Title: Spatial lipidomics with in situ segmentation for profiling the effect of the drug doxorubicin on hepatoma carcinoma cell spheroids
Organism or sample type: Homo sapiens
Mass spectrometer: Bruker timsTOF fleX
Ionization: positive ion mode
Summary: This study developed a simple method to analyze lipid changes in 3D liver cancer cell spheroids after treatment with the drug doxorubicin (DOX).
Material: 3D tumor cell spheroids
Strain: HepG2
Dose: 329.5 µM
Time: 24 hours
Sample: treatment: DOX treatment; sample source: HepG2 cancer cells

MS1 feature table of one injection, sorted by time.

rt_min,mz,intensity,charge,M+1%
4.46,786.590,6.9e3,1,52
4.46,758.560,6.4e3,-,-
4.46,274.039,4.9e3,-,-
4.47,395.111,5.0e3,1,20
4.49,184.070,2.0e4,1,7
4.49,732.544,8.4e3,1,47
4.49,758.560,6.7e3,1,44
4.49,273.035,9.6e3,-,-
4.49,786.590,8.8e3,-,-
4.49,808.572,4.4e3,-,-
4.50,760.574,1.1e4,1,52
4.50,732.544,8.7e3,1,37
4.50,782.557,6.3e3,1,43
4.53,273.035,2.0e4,-,-
4.54,395.111,5.9e3,1,16
4.54,361.967,6.6e3,1,40
4.54,239.102,4.5e3,1,13
4.54,732.544,6.5e3,-,-
4.54,184.070,1.1e4,1,7
4.56,527.151,5.2e3,-,-
4.57,367.105,6.0e3,-,-
4.57,732.544,5.7e3,-,-
4.59,273.035,2.6e4,1,16
4.59,760.575,1.2e4,1,46
4.59,732.544,1.0e4,1,43
4.59,786.591,7.9e3,1,49
4.59,758.560,6.4e3,1,47
4.59,361.967,6.1e3,-,-
4.60,395.111,5.9e3,1,18
4.60,273.036,1.6e4,1,17
4.61,184.070,2.2e4,-,-
4.61,782.557,8.6e3,1,46
4.61,808.572,6.2e3,1,51
4.61,754.526,4.5e3,1,47
4.61,760.575,1.4e4,1,47
4.61,732.544,1.1e4,-,-
4.61,786.590,1.1e4,1,49
4.61,758.560,8.6e3,1,47
4.62,733.548,5.1e3,-,-
4.64,273.036,1.2e4,1,16
4.65,395.111,5.8e3,1,14
4.67,273.035,1.5e4,1,16
4.67,184.070,1.5e4,1,7
4.67,760.575,6.1e3,1,49
4.67,732.544,4.6e3,-,-
4.70,395.111,4.9e3,-,-
4.71,760.575,8.0e3,-,-
4.71,732.544,6.5e3,-,-
4.71,786.590,4.8e3,1,48
4.71,758.560,4.3e3,-,-
4.71,184.070,2.0e4,1,7
4.71,273.036,1.8e4,1,17
4.71,361.967,6.1e3,1,35
4.72,361.967,5.4e3,1,37
4.72,273.035,2.1e4,1,16
4.72,250.916,4.5e3,-,-
4.73,395.111,6.8e3,1,14
4.73,273.035,1.4e4,1,17
4.73,732.544,1.3e4,1,47
4.73,758.559,1.0e4,1,45
4.73,761.578,8.1e3,-,-
4.73,361.967,4.6e3,1,32
4.73,706.529,4.4e3,1,41
4.74,457.014,9.4e3,-,-
4.75,184.070,2.6e4,-,-
4.75,754.526,4.9e3,1,40
4.75,760.575,1.9e4,-,-
4.75,786.591,1.5e4,1,46
4.75,808.572,7.0e3,1,44
4.75,782.557,8.2e3,1,41
4.76,273.035,1.1e4,1,18
4.78,395.111,5.0e3,1,16
4.78,367.105,4.3e3,-,-
4.78,273.035,1.1e4,-,-
4.80,395.111,4.6e3,1,14
4.80,184.070,2.5e4,1,7
4.80,433.233,4.3e3,1,33
4.80,760.575,1.1e4,1,45
4.80,361.967,8.5e3,1,36
4.80,732.544,8.0e3,1,44
4.80,786.591,5.5e3,-,-
4.80,758.559,4.7e3,1,56
4.80,357.973,4.4e3,1,23
4.82,366.104,1.8e4,-,-
4.84,732.544,9.3e3,1,39
4.84,361.967,8.8e3,1,37
4.84,786.591,6.9e3,1,44
4.84,758.560,6.0e3,1,46
4.85,457.014,5.1e3,-,-
4.86,395.111,5.6e3,1,16
4.87,273.035,1.0e4,-,-
4.87,361.967,4.7e3,1,30
4.88,782.557,6.6e3,1,48
4.88,808.572,6.4e3,1,46
4.88,754.526,5.5e3,1,40
4.88,780.541,4.4e3,1,42
4.88,184.070,2.4e4,1,6
4.88,760.575,1.4e4,-,-
4.88,786.590,1.1e4,1,46
4.88,732.544,1.1e4,1,46
